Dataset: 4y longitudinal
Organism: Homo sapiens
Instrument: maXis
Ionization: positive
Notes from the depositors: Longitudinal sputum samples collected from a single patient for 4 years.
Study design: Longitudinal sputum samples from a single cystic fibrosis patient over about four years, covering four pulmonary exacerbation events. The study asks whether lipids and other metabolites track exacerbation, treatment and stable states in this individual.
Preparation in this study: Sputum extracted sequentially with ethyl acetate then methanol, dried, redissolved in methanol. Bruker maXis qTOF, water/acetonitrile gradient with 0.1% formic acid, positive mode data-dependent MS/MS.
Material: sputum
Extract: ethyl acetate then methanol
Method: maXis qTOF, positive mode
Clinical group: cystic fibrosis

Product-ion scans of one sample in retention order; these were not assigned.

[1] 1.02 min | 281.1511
mz	107.0477	119.0491	123.0436	136.0773	137.0840	140.9445	166.0544	178.8933	184.9489	185.9300	194.0356	205.9081	213.9238	220.9255	221.9265	224.8968	227.8915	237.8830	246.9320	251.9138	263.9048	264.9049
Int.	182	190	338	999	193	165	179	179	199	170	179	230	213	182	182	190	182	167	187	187	210	196

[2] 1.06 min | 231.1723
mz	97.9670	100.9681	100.9941	112.0052	116.9968	134.9420	142.9918	147.9161	155.9221	158.9260	158.9715	159.0816	167.0818	169.9209	173.9370	176.9156	181.1362	182.9361	194.9058	201.9453	209.9602	212.9222
Int.	478	598	487	504	495	572	726	444	658	743	563	478	504	700	521	546	572	615	862	999	615	487

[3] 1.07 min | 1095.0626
mz	171.0696	172.8678	174.0528	174.1418	174.9490	175.0543	203.0621	389.2128	779.9971	854.0733	935.2426	939.6786	943.7034	944.0067	944.2353	945.0053	945.1896	946.0012	949.5081	967.6215	1011.9948	1051.0219
Int.	158	86	999	104	45	134	191	60	212	119	36	164	48	856	63	406	107	194	66	146	134	63

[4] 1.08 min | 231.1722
mz	100.9341	101.9504	110.0710	116.9300	133.9776	150.9180	152.0276	157.9375	158.9277	160.1099	167.9292	168.9262	169.9209	170.9472	174.9502	179.0051	182.9407	191.9206	191.9427	194.9061	200.9580	212.9207
Int.	413	434	634	538	400	434	586	441	655	510	441	813	434	517	503	420	510	469	482	999	551	668

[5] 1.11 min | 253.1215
mz	107.0546	108.9616	120.0809	137.0473	146.9157	165.9048	168.9236	183.9160	187.9245	191.9482	195.9142	198.9224	198.9466	201.9244	203.9394	212.9226	216.9337	218.9366	230.9277	234.9505	236.9497	239.9332
Int.	437	331	925	336	341	299	373	875	511	309	359	930	322	368	442	309	838	483	313	608	506	999

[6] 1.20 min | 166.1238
mz	89.9508	97.9572	103.0525	104.0604	106.0684	106.9616	115.0546	116.0589	116.9328	117.0667	118.0620	124.9734	132.0818	133.0898	133.9805	134.9449	136.9331	142.9852	143.9851	152.9527	156.9588	163.9631
Int.	165	155	151	283	160	200	999	141	144	240	221	318	328	658	290	370	141	504	146	346	148	165

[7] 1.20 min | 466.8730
mz	181.1229	255.0571	309.0519	316.8537	334.8698	339.3708	341.8206	342.4059	343.8252	343.8732	352.8720	354.8765	364.8585	367.3642	370.8882	376.8929	381.8274	383.2560	389.8963	402.3733	403.3440	412.2984
Int.	306	321	301	326	301	326	377	352	459	387	999	306	301	372	820	362	301	301	321	336	316	372

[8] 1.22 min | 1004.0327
mz	459.5557	487.1608	622.6476	638.9020	703.2036	811.4282	831.1505	841.3314	852.0447	852.2712	852.5444	872.5750	878.1688	909.9628	943.9954	944.5045	945.0132	946.0525	948.7356	948.9685	949.3242
Int.	147	308	89	210	174	120	259	143	71	49	94	170	125	71	999	89	285	45	125	116	107

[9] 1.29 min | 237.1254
mz	110.0779	113.1074	115.0866	120.0808	121.0856	139.0559	143.9959	149.0608	152.9532	166.0902	173.9003	184.9607	190.0202	195.9197	198.9198	200.9291	201.9298	212.9184	213.9204	218.9425	229.9131	234.9499
Int.	306	326	253	640	306	342	383	261	339	294	253	253	273	273	330	999	257	265	355	962	273	294

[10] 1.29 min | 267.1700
mz	102.0549	128.1069	129.1029	130.0855	135.9428	147.1175	158.0941	159.0967	160.0898	162.1157	164.9330	166.0891	167.0842	170.9603	173.1313	185.9007	198.9587	221.9255	231.9334	234.1421	239.9362	244.9273
Int.	536	536	951	839	543	959	488	496	623	488	855	503	527	559	887	527	488	647	895	488	999	576

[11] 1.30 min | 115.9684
mz	97.9906	110.9776
Int.	999	646

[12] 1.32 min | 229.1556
mz	97.9926	100.9661	116.0665	120.0561	120.9606	129.1113	130.9637	134.9399	137.9154	140.9563	152.1234	157.9940	169.0219	173.9423	176.8945	177.9336	191.9344	194.9131	196.9239	200.8391	200.9477	202.9657
Int.	613	453	520	529	487	487	512	772	571	999	504	604	571	646	512	604	588	739	504	504	504	504

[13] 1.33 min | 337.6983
mz	92.0625	120.0809	121.0832	162.9962	177.1042	183.0511	201.0959	205.0921	240.9299	242.9514	261.0161	264.8790	269.7010	270.9248	272.8906	292.9053	294.9067	299.9015	300.9191	315.9014	320.9087	334.8798
Int.	354	358	371	312	999	266	320	362	308	291	312	320	282	320	287	430	392	287	337	274	451	278

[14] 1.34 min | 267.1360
mz	116.0451	116.9304	120.0816	129.1020	132.9315	145.0761	149.9075	151.0159	152.9527	158.9109	170.9628	178.9175	194.9182	201.0902	204.1356	212.9265	216.9237	221.9218	236.9511	238.9508	240.9577	243.9077
Int.	234	234	999	249	242	249	234	234	260	224	234	234	256	224	224	447	249	231	339	224	227	256

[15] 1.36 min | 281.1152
mz	95.0481	101.9544	103.0567	104.0601	108.0535	118.0648	120.0815	130.0855	132.0495	136.0744	138.0930	156.0339	181.0907	192.9614	194.9071	200.0651	210.9158	212.9178	218.9981	232.9377	260.9196	269.9266
Int.	172	186	268	166	172	166	999	166	175	199	166	166	166	188	169	289	186	325	166	194	172	191

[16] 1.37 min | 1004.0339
mz	107.9729	188.0773	224.0931	331.2804	366.1331	678.4623	767.9603	769.1520	803.6406	832.5167	832.5970	857.8639	884.1415	886.7650	943.8440	943.9901	944.1375	944.2415	944.4616	945.0070	945.8260	946.0035
Int.	78	194	222	20	160	232	170	184	82	78	48	123	140	174	153	999	167	123	116	379	106	341

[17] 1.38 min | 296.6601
mz	147.1149	152.9517	186.9151	188.0364	198.0146	203.0196	214.9211	220.9344	226.9923	231.0613	232.9256	234.0203	240.1336	242.1517	252.9066	263.9050	270.9263	271.9281	273.9107	276.1617	278.9079	279.9116
Int.	557	557	513	610	530	628	566	513	601	601	778	530	610	557	619	628	522	610	628	601	999	592

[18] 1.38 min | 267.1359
mz	110.0675	120.0799	129.1044	131.0506	131.0748	134.9424	144.0782	146.0654	147.0653	147.1129	152.9540	155.9892	162.9403	166.0928	173.1321	177.8965	181.0291	192.9449	219.9445	221.9339	230.9338	248.9418
Int.	160	999	168	176	155	500	160	233	174	171	157	174	185	176	201	171	174	179	157	345	168	160

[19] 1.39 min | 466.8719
mz	142.9433	182.0696	217.0967	281.0949	292.9089	299.0474	319.8792	321.3956	331.9001	334.8616	340.9785	353.8762	354.8835	364.8889	366.8647	370.8842	371.0659	388.8203	388.8906	397.8192	398.1170	431.8204
Int.	567	527	527	551	567	559	519	503	480	783	519	999	488	663	519	687	488	503	703	607	559	512

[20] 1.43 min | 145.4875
mz	91.0545	97.9552	97.9709	98.9544	104.0106	106.0049	106.9651	115.9692	116.9299	117.0586	118.0635	120.9397	124.0134	124.9741	124.9887	127.0504	130.0038	133.9800	134.9446	134.9743	136.9727	142.9820
Int.	274	341	293	269	255	322	298	821	279	586	451	245	423	999	269	264	346	970	456	341	331	941

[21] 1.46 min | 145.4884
mz	88.9559	91.0581	97.9600	98.9544	106.0022	106.9628	107.9625	110.9776	115.0546	115.9686	116.9324	117.0570	118.0669	120.9694	124.0161	124.9735	125.9781	131.9558	133.9800	134.9418	138.9527	142.9858
Int.	195	177	207	204	299	177	238	165	216	353	161	165	180	171	174	402	168	180	999	225	158	381

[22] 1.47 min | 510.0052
mz	293.1196	336.8859	356.8513	366.8837	371.4034	375.3683	385.3706	385.8357	388.9000	395.2156	397.6526	400.7900	406.4556	408.3798	413.9934	415.3713	415.9150	430.9565	439.3635	439.8350	450.8258	507.1553
Int.	518	500	580	687	874	722	749	518	606	526	651	500	571	598	553	633	553	571	589	580	651	999

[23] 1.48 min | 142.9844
mz	88.9518	97.9609	97.9944	103.9495	104.0089	106.9643	115.0549	115.9664	116.0043	116.0493	116.9300	117.0592	118.9444	122.0179	124.9716	124.9949	125.0862	127.0526	133.9782	134.9398	142.9847
Int.	179	597	198	87	244	229	114	383	108	152	130	195	139	182	445	173	130	158	999	167	334

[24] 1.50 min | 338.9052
mz	121.0810	166.0903	197.9698	203.0394	211.1066	216.9618	245.8761	253.9268	272.8944	280.9432	281.1416	284.8814	290.1085	290.9038	294.9213	298.8994	299.9072	300.8911	305.9076	313.9201	314.8906	324.3799
Int.	476	822	500	676	484	500	476	546	515	569	476	584	500	999	507	799	922	500	645	692	476	500

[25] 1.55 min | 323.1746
mz	101.0641	120.0791	166.0869	180.9477	198.9605	215.1189	217.9391	232.9468	243.1140	246.8959	253.1884	261.9204	263.8920	274.9063	289.1252	292.1017	296.9153	299.9062	307.9159	308.1638	308.9135	312.3881
Int.	310	421	999	324	606	356	592	314	555	338	314	453	314	370	569	333	361	402	342	361	370	324

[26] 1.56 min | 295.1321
mz	102.0578	120.0805	121.0832	121.1292	128.0709	130.0816	136.0496	166.0871	170.9603	177.0639	177.9177	186.0859	212.9246	225.8932	231.9364	233.9072	246.0634	250.9450	268.9139	277.0786	277.9240	283.1474
Int.	401	999	354	354	412	407	418	482	738	383	395	395	441	372	366	476	366	354	372	424	517	430

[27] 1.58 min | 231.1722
mz	97.9927	106.9640	115.0823	115.9679	116.9322	118.0669	125.9357	143.0219	143.9994	155.9221	158.9270	164.9739	168.9256	176.9000	176.9315	185.9191	189.9735	192.9504	202.9459	204.9040	205.0294	212.9231
Int.	391	354	316	341	397	341	478	416	397	323	577	403	974	360	403	329	329	354	366	428	323	999

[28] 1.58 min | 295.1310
mz	103.0531	120.0814	131.0497	134.9463	140.9168	152.9615	173.0772	173.1295	185.9001	186.9213	204.9639	230.9360	240.8960	240.9485	252.0876	258.0344	258.9079	261.8925	261.9171	269.9341	278.9031	288.9131
Int.	537	818	393	999	412	618	500	599	400	406	462	387	431	393	524	393	524	400	387	481	437	381

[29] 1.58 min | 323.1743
mz	91.0551	107.0505	113.0739	120.0823	134.9413	149.0656	166.0878	170.9056	196.8764	198.0370	200.1206	208.8917	213.9325	215.0518	224.8952	228.9756	230.8677	240.8805	269.9229	270.2766	270.9213	273.9008
Int.	318	318	534	594	442	309	999	299	313	331	359	331	309	304	299	309	299	318	318	373	373	350

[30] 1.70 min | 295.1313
mz	117.9999	120.0817	129.1045	134.9406	136.0055	145.9524	152.9542	162.9733	176.8998	191.9399	199.9292	200.9435	206.8870	217.9097	221.9342	224.8982	229.1172	232.8922	242.9234	255.9574	260.9232	262.9295
Int.	240	999	261	614	261	265	253	282	270	257	294	261	307	290	257	427	245	253	265	253	278	245

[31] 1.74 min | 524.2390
mz	136.0777	174.0578	207.1150	213.0585	231.0605	251.1752	315.8484	322.8869	325.3017	347.8669	349.8333	349.8630	371.8600	388.3416	407.3669	407.8299	429.8680	431.3987	441.8616	451.4937	463.2107	508.0162
Int.	999	323	329	408	652	360	390	414	426	329	360	463	329	414	487	341	329	469	390	390	366	463

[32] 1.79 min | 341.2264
mz	110.0700	235.1512	242.9173	244.9283	253.8761	257.0698	262.9191	263.8841	268.9205	269.9203	274.2138	278.8980	280.9407	284.8814	288.9232	291.0210	291.8976	300.9101	304.8955	321.2368	326.1674	332.7164
Int.	999	350	290	488	341	295	290	295	322	322	350	529	414	479	354	309	548	354	322	304	295	336

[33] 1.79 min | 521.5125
mz	158.0941	247.3012	249.1627	277.1515	347.8335	368.7043	369.8861	378.4632	392.1986	393.2043	394.3575	407.8300	431.2706	432.8343	451.5004	459.1334	463.1165	464.8226	477.8189	480.9563	494.3074	516.5341
Int.	413	556	999	533	428	458	458	451	518	443	413	759	406	406	548	511	413	496	894	421	571	451

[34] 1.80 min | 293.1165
mz	112.0916	129.1090	134.9429	177.0242	185.9056	188.9162	199.9151	204.8983	225.0146	231.0129	233.8986	235.8934	239.9559	251.9312	260.9130	261.0547	269.9216	270.9260	272.9333	278.9335	279.7052	283.0972
Int.	367	406	999	361	807	542	384	446	361	412	367	390	497	531	632	384	412	745	367	474	372	406

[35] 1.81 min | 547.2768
mz	101.0711	129.0686	173.1290	219.1041	240.1028	241.0816	261.0096	293.9345	298.1773	329.1516	330.1483	364.8661	369.8711	389.8570	394.8319	412.3994	425.8405	447.8137	455.1718	458.2127	467.3275	478.1539
Int.	315	342	999	294	315	534	363	331	299	652	347	320	299	305	566	363	320	374	310	305	347	320

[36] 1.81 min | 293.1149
mz	116.9322	134.9438	146.0005	165.0557	189.0475	233.9503	235.0841	235.8934	239.9418	243.9264	250.9522	255.8866	258.9399	260.9184	261.9139	268.9074	269.9233	270.9281	278.9263	279.9016	289.9356	290.8920
Int.	335	999	464	383	421	702	335	405	351	346	389	437	346	869	378	356	718	335	400	383	351	340

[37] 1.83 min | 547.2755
mz	101.0710	173.1296	201.1225	213.0902	218.1488	219.1071	241.0827	261.1029	282.1637	329.1475	329.1866	330.8893	360.8703	370.9011	372.8008	372.8469	377.8904	389.8295	389.8688	404.7842	470.8923	526.5147
Int.	284	999	535	292	226	296	563	271	238	382	617	255	230	226	312	230	341	366	255	300	238	300

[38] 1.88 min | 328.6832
mz	110.0707	111.0762	120.0823	128.1024	129.0660	129.1050	136.0728	231.8758	244.1845	244.9271	245.8979	254.9068	263.1360	270.9248	272.1087	273.8976	280.9627	283.0771	288.1660	290.9059	298.8994	319.3882
Int.	999	434	611	401	427	480	408	394	519	447	401	421	552	697	453	434	421	401	440	401	500	440

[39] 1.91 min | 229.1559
mz	95.0616	111.0804	116.0691	116.9334	118.9444	122.9518	137.9107	140.9587	141.1431	144.9251	152.9596	158.9721	160.0042	164.9241	168.9676	176.9024	178.9144	191.9371	195.0544	200.9460	205.9366	212.9207
Int.	416	569	489	787	416	678	452	773	452	547	452	416	496	430	481	452	452	999	438	817	430	438

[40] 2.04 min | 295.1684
mz	101.9519	115.0866	134.9431	136.0798	136.9378	162.9327	186.9327	208.8745	215.8902	224.8952	231.9152	239.0954	239.9609	241.9377	246.0384	247.0571	256.8879	260.9229	261.9057	269.9266	270.9248	278.9003
Int.	527	464	496	448	456	448	512	448	631	503	512	448	456	496	503	456	448	503	536	527	471	999

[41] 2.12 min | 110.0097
mz	97.9926
Int.	999

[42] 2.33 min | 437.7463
mz	96.0792	127.0840	129.1018	155.0818	187.1369	247.0853	280.9448	283.1790	284.1765	312.1068	327.1313	341.8722	361.2118	367.3260	370.8781	376.3831	377.1943	389.3542	391.8636	399.3291	414.2121	421.8333
Int.	621	999	603	801	639	693	531	549	666	630	612	702	657	657	540	648	558	621	936	675	774	684

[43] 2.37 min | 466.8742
mz	223.0902	293.8765	301.0848	316.8549	319.8828	320.8445	323.2341	334.3593	334.8589	340.9051	352.8787	361.8842	369.3862	370.8874	371.8024	372.8969	374.8716	396.8354	403.3840	410.8490	430.3370	432.2879
Int.	418	477	492	611	447	418	470	515	805	626	962	470	485	999	515	559	418	425	447	425	500	418

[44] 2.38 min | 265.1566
mz	73.9842	103.0574	112.0898	118.0929	120.0808	134.9445	149.0559	167.9370	169.0142	185.1005	191.9371	192.9366	200.9361	202.9204	207.9005	214.9438	219.9252	227.8848	230.9326	236.9474	248.9451	254.9490
Int.	270	337	228	288	999	217	232	221	281	251	270	228	247	243	225	243	221	266	243	299	307	240

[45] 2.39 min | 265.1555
mz	103.0546	118.0669	120.0819	121.0842	134.9462	136.0787	165.8903	177.9150	182.9145	185.9094	187.9109	200.9271	216.8885	216.9549	218.9211	221.9354	230.9261	234.9544	236.9458	240.8960	252.9510	256.9135
Int.	423	230	999	238	288	255	238	243	243	263	243	251	255	247	234	312	251	259	485	284	378	255

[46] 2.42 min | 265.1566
mz	103.0549	104.0539	110.0738	119.0790	120.0811	176.8998	184.9489	184.9977	191.9509	196.9127	200.9256	210.9158	212.9207	213.9471	216.0277	218.9409	226.9264	230.9279	232.9469	236.9493	239.9338	248.9219
Int.	97	90	124	90	999	77	88	100	101	76	148	95	84	91	82	141	95	100	77	146	87	79

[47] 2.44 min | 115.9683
mz	60.2307	97.9908	110.9786
Int.	95	571	999

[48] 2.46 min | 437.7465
mz	126.0544	127.0864	155.0816	156.0853	195.1153	215.1131	244.1282	267.7827	283.1788	297.9093	312.1801	327.8687	345.9356	360.7267	366.8763	375.8543	395.8924	398.8471	399.9259	406.3579	429.2519	435.2889
Int.	124	828	999	127	116	116	160	138	133	118	120	146	120	178	146	120	124	120	142	126	198	122

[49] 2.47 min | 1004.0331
mz	272.8511	677.9596	771.6655	800.8334	835.3558	845.0878	852.6432	855.6969	856.6286	879.6557	943.9974	944.0947	944.9800	945.0378	945.2264	945.9913	946.0771	946.3403	946.7811	947.0016	948.6927	949.1157
Int.	209	152	152	317	304	70	174	70	213	221	999	130	235	265	65	209	82	109	48	130	56	96

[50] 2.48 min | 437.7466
mz	127.0876	128.0902	129.1060	155.0826	224.1394	234.1269	244.1306	252.1379	253.1378	283.1763	289.8509	305.0623	310.1795	312.1813	348.4128	348.7843	350.1927	350.8760	360.3706	367.8908	380.2315	416.6988
Int.	570	132	185	999	124	98	91	112	103	265	95	93	100	169	98	104	113	108	105	138	307	94

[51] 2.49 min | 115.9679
mz	115.9722
Int.	999

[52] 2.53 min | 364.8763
mz	116.0687	129.1039	164.0779	188.1346	199.1077	220.9137	226.1577	227.1049	244.1674	244.8660	269.2208	271.0723	275.7088	296.3415	297.1884	300.8864	301.1505	307.1062	311.8748	329.9053	346.1541	359.1823
Int.	287	557	282	274	375	308	493	578	999	274	278	299	282	320	350	346	274	417	291	451	282	354

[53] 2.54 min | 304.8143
mz	106.0295	131.0794	187.1151	189.9626	199.0802	215.9253	218.1566	224.9066	225.0909	226.9024	233.8998	245.8978	246.9226	249.1166	249.9466	264.9120	265.9131	268.0107	268.0628	274.9196	276.1286	283.9316
Int.	350	423	333	378	395	333	344	435	356	350	356	999	350	384	356	423	367	469	390	384	581	435

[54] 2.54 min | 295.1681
mz	120.0539	120.0888	136.0753	136.9355	139.0958	152.9546	154.1354	172.0314	180.9381	192.9034	193.0776	195.1090	221.9295	230.9221	239.9409	250.0851	260.9000	260.9225	269.9212	278.0501	278.9112	278.9336
Int.	542	560	775	568	612	646	594	560	629	577	594	568	801	594	603	551	612	999	836	603	973	568

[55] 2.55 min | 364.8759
mz	129.1030	130.0869	141.1032	147.1141	169.0988	180.1108	186.1260	199.1106	200.1403	226.1584	227.1054	244.1677	245.1718	256.1309	287.1702	297.1923	315.2050	323.2032	323.8766	324.1594	327.1718	339.2205
Int.	577	134	328	159	320	133	161	880	285	231	504	999	121	222	138	238	203	122	198	171	145	125

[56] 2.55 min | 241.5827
mz	109.1174	115.9808	132.9751	134.9410	143.9536	143.9963	152.9523	158.0341	159.0716	168.0711	178.9412	181.9890	182.0723	186.0826	193.9689	197.0943	198.9429	201.9463	212.0939	221.9206	222.0362	227.0384
Int.	460	999	460	575	460	481	639	446	460	582	453	446	467	510	481	489	481	489	460	460	460	489

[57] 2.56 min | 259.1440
mz	97.9611	115.9700	122.9850	129.1022	130.0649	130.0878	132.0792	133.9789	159.0921	164.0473	170.0618	172.9735	174.9874	192.1413	198.9184	200.9258	201.1015	212.9197	218.9421	234.9406	236.9478	254.9628
Int.	288	256	237	445	301	388	413	522	685	352	999	320	237	250	362	586	288	346	327	500	496	256

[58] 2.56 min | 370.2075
mz	127.0860	130.0447	199.1083	224.1467	226.1555	227.1106	241.9350	244.1642	245.1819	250.9387	253.1346	259.1577	266.0626	281.0482	286.0348	299.9084	300.8535	310.8795	314.3858	314.9189	338.3780	349.6695
Int.	476	416	999	429	436	550	422	704	442	456	402	503	422	442	496	623	436	422	456	516	436	463

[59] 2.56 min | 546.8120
mz	170.1052	383.8445	386.3714	395.4768	416.3535	427.8058	432.1762	440.1064	457.4590	460.4563	469.8004	471.9380	486.3178	486.8183	489.2720	490.4698	490.6681	496.2828	525.2186	528.7960	529.7941	546.8069
Int.	378	372	366	518	366	402	408	402	475	378	402	408	457	384	707	451	402	378	390	384	457	999

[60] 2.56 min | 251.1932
mz	129.1031	130.0810	130.1066	153.1512	164.9332	173.9344	177.9257	180.0531	182.0857	182.9407	189.1214	195.0905	198.9240	200.9481	202.9345	212.9875	214.9526	216.9311	222.0926	234.9451	243.1692	247.9181
Int.	693	280	523	298	323	298	280	276	268	310	289	361	485	268	280	268	302	370	268	999	319	272

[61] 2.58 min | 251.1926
mz	108.0494	112.0769	120.0910	129.1032	130.0469	130.0810	152.1455	155.0783	162.9389	164.9279	186.0630	197.1672	199.9264	200.1487	203.9383	212.9235	216.9333	221.9271	234.1726	234.9495	236.9501	242.0464
Int.	160	170	177	999	167	189	158	162	165	160	172	199	158	160	252	162	330	167	172	296	170	165

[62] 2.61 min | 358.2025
mz	110.0696	129.1020	136.0751	138.1398	179.0600	181.0934	187.1042	195.1159	244.1284	251.1973	253.8285	254.1626	254.8855	258.1399	262.0976	262.1717	282.9154	317.9280	327.1602	329.8872	330.3826	334.1866
Int.	577	634	788	474	487	679	659	615	999	461	435	794	455	659	435	551	577	435	602	448	583	474

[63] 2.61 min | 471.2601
mz	129.0671	155.1130	184.1189	186.0876	191.0889	204.0332	215.1406	235.1146	278.6910	291.0923	302.8382	318.8194	340.1999	341.1954	347.1721	368.9146	374.2201	386.8488	390.8440	407.1019	410.3489	428.8587
Int.	278	300	278	708	318	314	999	305	287	296	322	300	309	278	331	282	278	331	376	322	300	318
